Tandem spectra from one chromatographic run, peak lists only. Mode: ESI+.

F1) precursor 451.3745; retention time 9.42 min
VERY STRONG [50-100%]: 137.135	184.070	226.265	403.332	125.095	226.248	135.115	189.009	98.101	170.116	233.102	230.241	141.088	268.263	324.282	252.167	414.349	270.315

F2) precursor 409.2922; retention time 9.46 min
VERY STRONG [50-100%]: 264.265	184.071 | STRONG [20-50%]: 125.001	252.167	186.221	251.159	109.105	151.074	182.092	123.041	262.248	267.161	135.120	270.315	207.142	214.246	254.242	406.284

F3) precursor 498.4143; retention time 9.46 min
VERY STRONG [50-100%]: 254.247 | STRONG [20-50%]: 255.250	244.263	254.282	272.297 | MEDIUM [5-20%]: 273.297	272.254	273.261	422.393	495.563	109.104	225.078	496.541	118.081	245.180	189.124	197.111	215.128

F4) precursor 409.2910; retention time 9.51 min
VERY STRONG [50-100%]: 184.072	264.264 | STRONG [20-50%]: 185.079 | MEDIUM [5-20%]: 139.109	96.084	279.195	165.130	161.134	165.166	251.156	265.283	276.131	367.232	323.245	265.260	381.354	104.113	155.014

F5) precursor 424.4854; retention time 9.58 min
VERY STRONG [50-100%]: 424.487 | MEDIUM [5-20%]: 261.189	214.247	125.066	150.020	95.091	111.079	141.090	308.328	210.183	114.053	215.254	345.326	230.159	119.996	336.170	235.168	184.071

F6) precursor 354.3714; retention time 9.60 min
VERY STRONG [50-100%]: 184.072	264.265 | STRONG [20-50%]: 124.999 | MEDIUM [5-20%]: 284.292	354.371	265.270	102.092	185.072	96.084	98.985	100.078	271.175	104.110	117.111	181.172	86.099	122.985	158.145

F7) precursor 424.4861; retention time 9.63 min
VERY STRONG [50-100%]: 424.487 | STRONG [20-50%]: 184.074 | MEDIUM [5-20%]: 267.245	210.220	367.362	312.327	153.087	304.264	123.082	383.940	335.318	378.320	174.069	272.263	366.334	194.118	334.212	368.185

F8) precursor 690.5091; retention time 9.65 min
VERY STRONG [50-100%]: 549.488	184.071	550.493 | STRONG [20-50%]: 551.504	282.276 | MEDIUM [5-20%]: 688.673	240.234	183.141	121.103	258.233	552.502	280.265	311.255	152.144	335.223	269.068	313.276	427.255

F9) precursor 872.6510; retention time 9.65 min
VERY STRONG [50-100%]: 184.073 | STRONG [20-50%]: 522.600	872.660 | MEDIUM [5-20%]: 815.595	185.077	575.511	687.627	121.103	813.560	522.522	870.636	146.979	365.216	118.090	301.203	523.605	659.855	262.953

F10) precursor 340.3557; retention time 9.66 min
VERY STRONG [50-100%]: 340.358 | MEDIUM [5-20%]: 147.115	175.059	338.207	149.138	95.085	177.124	338.343	270.282	284.307	147.079	124.999	240.231	170.154	299.153	111.119	199.101	134.070

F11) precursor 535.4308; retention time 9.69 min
VERY STRONG [50-100%]: 535.428	282.313 | STRONG [20-50%]: 475.409	286.306	282.275	520.578	533.388	476.423	254.243 | MEDIUM [5-20%]: 283.283	264.267	324.361	268.303	257.269	473.404	492.545	533.486	270.319

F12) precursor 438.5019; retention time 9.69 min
VERY STRONG [50-100%]: 438.500 | STRONG [20-50%]: 436.399 | MEDIUM [5-20%]: 242.281	318.072	255.238	436.479	219.178	282.316	163.141	119.083	340.312	148.992	419.383	186.150	109.098	270.243	421.432	249.255

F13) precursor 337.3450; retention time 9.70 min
VERY STRONG [50-100%]: 187.122	93.995	295.165	136.119	130.115	257.227	297.149	172.092	296.337	284.287	212.234	298.308	114.038	109.100	292.160	227.156	135.119	173.071

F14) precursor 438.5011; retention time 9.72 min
VERY STRONG [50-100%]: 438.502 | MEDIUM [5-20%]: 436.390	242.281	169.163	181.070	420.391	184.075	266.283	135.089 | WEAK [0-5%]: 200.994	348.220	270.321	320.327	109.100	137.130	195.155	219.173	276.121

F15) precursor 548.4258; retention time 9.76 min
VERY STRONG [50-100%]: 282.279	548.421 | STRONG [20-50%]: 487.374	210.182	489.390	492.550	546.559 | MEDIUM [5-20%]: 254.246	534.564	427.349	488.382	284.258	457.373	239.237	532.506	545.409	97.102	280.179

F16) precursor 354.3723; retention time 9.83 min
VERY STRONG [50-100%]: 184.073 | STRONG [20-50%]: 102.093	354.372	124.998	352.354 | MEDIUM [5-20%]: 264.269	284.294	195.091	185.074	130.120	192.109	223.236	265.271	103.093	128.146	101.936	173.095	275.134

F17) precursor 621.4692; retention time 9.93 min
VERY STRONG [50-100%]: 264.268	621.469 | STRONG [20-50%]: 561.445	619.449	265.270	282.278 | MEDIUM [5-20%]: 283.284	104.108	619.412	343.230	508.527	209.106	252.267	236.235	164.082	311.333	619.597	251.961

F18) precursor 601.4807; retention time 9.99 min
VERY STRONG [50-100%]: 601.482 | STRONG [20-50%]: 321.239	338.302 | MEDIUM [5-20%]: 282.273	322.240	184.076	599.579	357.316	417.824	346.779	415.341	113.096	203.133	124.083	365.125	283.215	284.268	323.152

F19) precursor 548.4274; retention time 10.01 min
VERY STRONG [50-100%]: 282.277	548.428 | STRONG [20-50%]: 489.391 | MEDIUM [5-20%]: 492.549	283.277	487.380	429.372	267.156	296.327	488.379	322.196	284.260	490.390	96.083	545.581	508.549 | WEAK [0-5%]: 254.280	510.563

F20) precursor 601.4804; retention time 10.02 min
VERY STRONG [50-100%]: 321.236	601.484 | STRONG [20-50%]: 338.302	311.290	124.084 | MEDIUM [5-20%]: 264.267	283.182	599.521	163.149	177.123	599.624	197.112	349.401	235.107	599.413	233.051	598.641	433.441

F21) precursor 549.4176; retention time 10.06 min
VERY STRONG [50-100%]: 282.278	492.551	549.415	322.196 | STRONG [20-50%]: 508.540	489.388	547.423	267.157	284.257	547.411 | MEDIUM [5-20%]: 283.285	487.378	547.506	490.398	321.289	252.271	120.083	269.159

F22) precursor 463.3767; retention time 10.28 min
VERY STRONG [50-100%]: 282.278	461.401	461.364	463.372	461.487	135.115	256.118	308.330	242.276	153.123	334.346	447.428	240.261	147.007	461.311	109.104	138.093	235.009

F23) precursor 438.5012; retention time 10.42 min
VERY STRONG [50-100%]: 438.504 | STRONG [20-50%]: 436.392 | MEDIUM [5-20%]: 214.246	241.211	177.167	245.124	171.105	106.075	137.056	382.368	153.092	216.928	286.315	242.219	379.176	193.191	268.298	322.352

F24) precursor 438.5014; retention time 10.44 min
VERY STRONG [50-100%]: 438.500 | MEDIUM [5-20%]: 244.262	123.124	241.214	337.166	226.251	168.040	377.203	135.126	187.190	96.091	145.099	424.256	124.087	147.007	334.179	280.165	184.108

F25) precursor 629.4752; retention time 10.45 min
VERY STRONG [50-100%]: 629.475 | MEDIUM [5-20%]: 118.088	510.556	627.320	123.093	627.550	199.141	132.104	112.056	137.130	627.455	266.293	373.250	283.151	442.342	466.959	148.119	223.161

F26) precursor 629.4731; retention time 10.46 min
VERY STRONG [50-100%]: 629.475 | STRONG [20-50%]: 627.442 | MEDIUM [5-20%]: 429.441	110.074	153.109	373.235	511.560	627.539	319.218	329.255	151.123	200.107	561.446	351.251	347.299	527.381	151.093	257.157

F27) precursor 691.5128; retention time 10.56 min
VERY STRONG [50-100%]: 691.512	689.491	689.566 | STRONG [20-50%]: 629.469	688.681	629.520	95.088 | MEDIUM [5-20%]: 631.480	427.431	125.086	688.559	212.175	689.674	297.217	111.117	122.098	273.060	387.328

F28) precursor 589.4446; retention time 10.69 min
VERY STRONG [50-100%]: 589.443	587.469	587.548	529.420 | STRONG [20-50%]: 310.308	531.472	325.317	308.294	529.456	530.426	586.481 | MEDIUM [5-20%]: 327.332	353.349	299.303	260.971	587.630	575.480	307.309

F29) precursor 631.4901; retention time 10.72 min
VERY STRONG [50-100%]: 631.495 | STRONG [20-50%]: 510.556 | MEDIUM [5-20%]: 629.381	571.464	268.301	219.173	569.467	629.474	614.629	99.094	134.084	206.096	266.287	125.090	125.130	571.638	267.286	250.191

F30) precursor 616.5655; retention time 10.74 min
VERY STRONG [50-100%]: 336.326	521.222	308.293	616.560	613.561 | STRONG [20-50%]: 353.353	523.219	614.561	315.059	325.318	559.492	333.064	335.347	614.478	310.306 | MEDIUM [5-20%]: 500.384	307.309	522.234

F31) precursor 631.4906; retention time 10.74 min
VERY STRONG [50-100%]: 631.491 | MEDIUM [5-20%]: 264.268	571.475	268.298	629.487	573.474	629.359	402.338	378.235	571.544	111.119	94.068	137.139	287.170	327.137	125.072	111.092	312.319

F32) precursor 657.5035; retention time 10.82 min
VERY STRONG [50-100%]: 657.503 | MEDIUM [5-20%]: 375.246	98.107	109.102	339.289	268.265	301.299	217.006	520.455	429.344	597.542	177.116	184.067	517.427	145.104	320.232	351.301	266.127

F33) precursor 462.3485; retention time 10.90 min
VERY STRONG [50-100%]: 462.347 | STRONG [20-50%]: 109.103	123.113	305.184	403.132	97.102	318.321	163.147	121.098	233.124	212.231	237.111	141.069	159.119	174.140	367.330	419.451 | MEDIUM [5-20%]: 277.302

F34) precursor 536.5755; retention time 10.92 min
VERY STRONG [50-100%]: 536.576 | MEDIUM [5-20%]: 264.266	286.319 | WEAK [0-5%]: 270.312	159.119	282.315	394.351	263.279	350.390	492.502	330.320	337.359	476.414	533.480	178.163	252.263	151.116	283.319

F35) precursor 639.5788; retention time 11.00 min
VERY STRONG [50-100%]: 639.578 | STRONG [20-50%]: 510.555	466.536	132.099	637.481 | MEDIUM [5-20%]: 637.636	268.299	282.316	187.144	118.087	637.568	321.139	195.213	458.428	270.217	538.584	619.537	437.306

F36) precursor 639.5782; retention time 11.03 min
VERY STRONG [50-100%]: 639.579 | STRONG [20-50%]: 510.557 | MEDIUM [5-20%]: 536.570	286.257	511.556	282.276	264.267	155.110	466.527	253.197	221.185	314.272	268.297	269.302	495.440	550.105	144.131	207.173

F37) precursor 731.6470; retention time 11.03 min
VERY STRONG [50-100%]: 184.072	731.648 | STRONG [20-50%]: 339.286	466.531	729.610	591.577	337.272 | MEDIUM [5-20%]: 124.084	340.290	729.533	392.291	728.570	590.551	313.273	520.447	338.269	245.226	166.114

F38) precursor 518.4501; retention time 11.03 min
VERY STRONG [50-100%]: 518.453 | STRONG [20-50%]: 516.536	282.312	499.493	473.401	100.090	515.533 | MEDIUM [5-20%]: 177.164	252.205	184.067	270.319	179.125	460.412	109.100	200.107	197.207	228.250	175.029

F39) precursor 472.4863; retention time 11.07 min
VERY STRONG [50-100%]: 472.488 | STRONG [20-50%]: 469.545	162.051 | MEDIUM [5-20%]: 470.551	111.125	425.289	214.088	263.195	394.407	226.252	467.539	102.054	165.092	240.264	150.062	232.247	197.073	244.296

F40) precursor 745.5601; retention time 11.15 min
VERY STRONG [50-100%]: 184.072 | STRONG [20-50%]: 743.618	745.558	605.544 | MEDIUM [5-20%]: 603.534	247.147	467.529	164.008	742.556	743.558	743.667	606.542	683.582	743.420	207.128	685.601	724.363	604.539

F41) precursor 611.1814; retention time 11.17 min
VERY STRONG [50-100%]: 355.068	356.073 | STRONG [20-50%]: 239.091	283.312	285.013	299.058	221.085	554.595	357.065	461.395	264.268	167.053	358.068	418.994 | MEDIUM [5-20%]: 147.068	311.347	421.003	265.282

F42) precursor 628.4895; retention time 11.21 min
VERY STRONG [50-100%]: 560.500 | STRONG [20-50%]: 561.505 | MEDIUM [5-20%]: 561.552	264.269	386.223	112.121	560.610	402.391	572.467	562.507	625.334	165.093	355.073	511.458	205.201	571.470 | WEAK [0-5%]: 202.859	626.605

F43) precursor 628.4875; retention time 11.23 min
VERY STRONG [50-100%]: 560.501 | STRONG [20-50%]: 561.501 | MEDIUM [5-20%]: 137.133	571.469	511.453	166.107	132.105	570.463	511.559	249.246	311.263	433.296 | WEAK [0-5%]: 284.210	337.270	583.223	562.509	159.112	319.219

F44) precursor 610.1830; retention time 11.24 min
VERY STRONG [50-100%]: 355.070 | STRONG [20-50%]: 299.059	239.093	356.071	357.063	415.034 | MEDIUM [5-20%]: 221.080	400.979	281.055	301.056	149.044	608.513	475.487	285.006	401.986	282.303	344.974	607.527

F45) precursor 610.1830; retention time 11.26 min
VERY STRONG [50-100%]: 355.068	356.068	239.094 | STRONG [20-50%]: 357.067	299.057	221.083	283.258	149.045	607.511	266.998	300.061	147.064	285.309 | MEDIUM [5-20%]: 400.981	293.173	285.006	416.031	415.030

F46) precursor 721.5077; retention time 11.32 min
VERY STRONG [50-100%]: 663.456	685.437	607.390	184.071 | STRONG [20-50%]: 551.326	664.459	719.545	552.327	608.395	361.273 | MEDIUM [5-20%]: 185.075	718.826	577.524	608.478	719.483	666.469	145.996	681.160

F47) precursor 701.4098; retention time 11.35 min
VERY STRONG [50-100%]: 701.409	184.071 | STRONG [20-50%]: 337.269 | MEDIUM [5-20%]: 685.428	562.510	339.287	125.004	699.600	560.480	364.261	561.519	107.087	280.279	563.530	697.680	162.054	147.115	168.189

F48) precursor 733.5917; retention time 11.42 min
VERY STRONG [50-100%]: 184.070 | STRONG [20-50%]: 689.447	731.590	663.439	731.540	688.443 | MEDIUM [5-20%]: 671.540	607.394	664.466	672.545	149.135	686.433	313.258	140.903	690.474	591.553	342.287	359.365

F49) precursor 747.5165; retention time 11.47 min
VERY STRONG [50-100%]: 184.071 | STRONG [20-50%]: 745.558	603.527	606.545 | MEDIUM [5-20%]: 685.440	604.544	607.390	605.549	203.178	608.394	361.272	480.445	123.121	119.085	745.646	208.887	195.001	185.075

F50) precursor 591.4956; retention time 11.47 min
VERY STRONG [50-100%]: 591.493 | STRONG [20-50%]: 531.474	589.434	530.463	588.497	306.276	589.557 | MEDIUM [5-20%]: 256.275	305.301	189.090	589.502	326.318	361.396	307.287	448.379	534.582	308.314	353.354

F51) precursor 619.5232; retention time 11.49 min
VERY STRONG [50-100%]: 619.526 | STRONG [20-50%]: 559.504	617.503 | MEDIUM [5-20%]: 560.507	558.456	561.509	557.488	308.286	557.469	264.270	335.340	617.574	336.352	353.395	616.565	184.202	118.053	124.932

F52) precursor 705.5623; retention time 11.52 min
VERY STRONG [50-100%]: 184.070 | STRONG [20-50%]: 705.562	703.614 | MEDIUM [5-20%]: 339.284	645.533	702.587	110.067	663.453	144.114	607.391	703.717	563.534	185.131	608.393	372.357	552.336	703.413	702.414

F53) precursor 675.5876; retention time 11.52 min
VERY STRONG [50-100%]: 675.589 | STRONG [20-50%]: 672.626	673.622	673.562	673.570	264.268	551.324 | MEDIUM [5-20%]: 615.587	184.072	673.678	607.383	312.262	615.529	292.291	673.464	337.336	310.354	476.295

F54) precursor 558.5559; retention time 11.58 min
VERY STRONG [50-100%]: 558.560 | STRONG [20-50%]: 556.584	282.282 | MEDIUM [5-20%]: 271.279	324.316	308.295	336.264	499.448	315.114	187.034	517.407	269.243	288.204	312.291	557.025	361.180	287.310	179.111

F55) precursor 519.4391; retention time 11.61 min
VERY STRONG [50-100%]: 517.536	264.264	282.275	519.444	254.250	517.412	280.255	504.493 | STRONG [20-50%]: 249.958	270.270	286.307	283.274	344.265	459.807	183.213	516.553	517.459	270.315

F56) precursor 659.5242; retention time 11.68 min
VERY STRONG [50-100%]: 659.524 | STRONG [20-50%]: 124.085	123.091	657.632 | MEDIUM [5-20%]: 599.511	600.515	216.931	521.450	297.229	629.120	133.108	294.179	611.509	222.186	420.434	211.202	165.118	483.475

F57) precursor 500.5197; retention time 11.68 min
VERY STRONG [50-100%]: 500.521 | STRONG [20-50%]: 497.548 | MEDIUM [5-20%]: 498.560	254.276	210.131	460.442	317.910	120.972	122.963	216.045	123.045	239.099	255.230	498.504	244.263	245.269	167.106	274.295

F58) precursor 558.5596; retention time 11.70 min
VERY STRONG [50-100%]: 558.561 | MEDIUM [5-20%]: 516.508	282.278	556.575	269.241	452.499	105.071	542.260	556.546	305.299	281.293	464.541	516.664	138.098	300.225	277.209	285.136	315.183

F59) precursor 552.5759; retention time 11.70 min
VERY STRONG [50-100%]: 264.266 | STRONG [20-50%]: 282.278 | MEDIUM [5-20%]: 550.595	278.286	506.564	265.270	492.551	252.269	270.313	493.548	250.250	266.284	286.315	268.302	297.294	552.569	270.273	124.085

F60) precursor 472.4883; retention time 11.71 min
VERY STRONG [50-100%]: 472.487 | MEDIUM [5-20%]: 469.510	470.380	147.113	125.093	273.291	324.372	289.138	325.368	272.316	339.181	470.536	426.332	135.000	230.087	451.509	357.200	399.286

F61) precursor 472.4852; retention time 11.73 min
VERY STRONG [50-100%]: 472.483 | MEDIUM [5-20%]: 470.380	470.322	149.021	243.117	163.080	255.283	241.264	429.233	240.264	162.102	155.065	135.001	231.088	261.025	131.003	221.164	273.142

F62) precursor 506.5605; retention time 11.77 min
VERY STRONG [50-100%]: 504.515	254.282	282.315	506.567	256.263	492.547 | STRONG [20-50%]: 284.297	258.277	286.314	268.298	240.261 | MEDIUM [5-20%]: 241.270	111.121	254.322	252.263	130.102	420.506	324.369

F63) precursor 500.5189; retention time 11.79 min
VERY STRONG [50-100%]: 500.518 | STRONG [20-50%]: 497.554	497.565	498.552 | MEDIUM [5-20%]: 254.286	479.536	498.506	307.177	460.445	337.269	273.300	203.153	272.326	461.461	498.304	241.271	274.325	443.277

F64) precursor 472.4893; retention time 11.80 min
VERY STRONG [50-100%]: 472.487 | MEDIUM [5-20%]: 470.370	105.069	470.423	310.114	345.947	240.271	229.108	277.249	426.303	286.315	295.254	428.329	120.965	261.257	326.197	367.279	441.049

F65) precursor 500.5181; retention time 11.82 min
VERY STRONG [50-100%]: 500.520	497.571 | STRONG [20-50%]: 498.544 | MEDIUM [5-20%]: 255.288	254.284	498.574	353.206	463.350	497.989	429.453	283.283	457.149	95.050	243.220	457.379	111.115	412.413	246.271

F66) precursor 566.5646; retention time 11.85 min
VERY STRONG [50-100%]: 311.292 | STRONG [20-50%]: 564.521 | MEDIUM [5-20%]: 283.260	566.566	282.275	265.270	564.660	254.279	525.581	520.578	521.591	324.336	149.024	563.469	279.159 | WEAK [0-5%]: 105.032	272.286	285.303

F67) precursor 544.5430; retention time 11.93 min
VERY STRONG [50-100%]: 541.556	542.563 | STRONG [20-50%]: 541.593 | MEDIUM [5-20%]: 541.661	544.543	120.965	165.107	487.477	238.085	235.098	109.098	501.441	179.066	247.166	124.085	269.254	221.153	256.122

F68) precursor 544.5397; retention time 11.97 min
VERY STRONG [50-100%]: 541.553	542.561 | STRONG [20-50%]: 544.540 | MEDIUM [5-20%]: 487.449	485.435	404.478	541.680	353.205	166.095	476.102	541.324	285.306	504.430	490.537	286.313	409.169	343.230	346.338

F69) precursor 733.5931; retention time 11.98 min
VERY STRONG [50-100%]: 184.072	733.594	731.639 | STRONG [20-50%]: 494.568 | MEDIUM [5-20%]: 731.550	730.596	340.290	307.294	671.523	495.558	729.606	435.280	247.238	96.047	211.169	688.635	594.166	186.078

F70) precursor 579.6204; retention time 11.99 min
VERY STRONG [50-100%]: 298.307	520.584	311.291 | STRONG [20-50%]: 521.586	282.314	576.565	577.568 | MEDIUM [5-20%]: 296.331	536.582	522.595	492.551	310.993	299.308	536.672	494.565	184.175	127.146	164.100

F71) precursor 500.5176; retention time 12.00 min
VERY STRONG [50-100%]: 497.572 | STRONG [20-50%]: 500.515 | MEDIUM [5-20%]: 498.575	479.535	496.567 | WEAK [0-5%]: 480.551	254.297	240.277	498.461	97.102	226.952	255.304	243.294	241.193	196.106	256.290	237.101	245.287

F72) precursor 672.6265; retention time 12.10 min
VERY STRONG [50-100%]: 672.625 | MEDIUM [5-20%]: 613.517	124.083	184.072	154.168	138.130	132.100	494.568	612.544	319.257	173.126	181.155	208.109	531.328	182.120	311.272	341.152	411.238

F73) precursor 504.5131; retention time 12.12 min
VERY STRONG [50-100%]: 504.512 | STRONG [20-50%]: 268.298 | MEDIUM [5-20%]: 240.264	502.535	502.509	501.521	502.429	209.026	256.275	469.422	124.087	325.138	123.113	125.081	151.123	319.258	241.267	333.123

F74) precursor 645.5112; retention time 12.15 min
VERY STRONG [50-100%]: 645.507	586.485 | STRONG [20-50%]: 587.540	585.497	642.519	643.548	588.538	282.300	587.491	124.084	642.595	252.271	311.298	630.614	109.102	111.077	157.129	205.104

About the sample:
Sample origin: Homo sapiens
Acquired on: maXis
Dose: pH 8.5
Treatment: culture in medium at set pH
Material: cystic fibrosis sputum
Clinical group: cystic fibrosis
Project: WinCF pH Experiment Dec 2015
Accession: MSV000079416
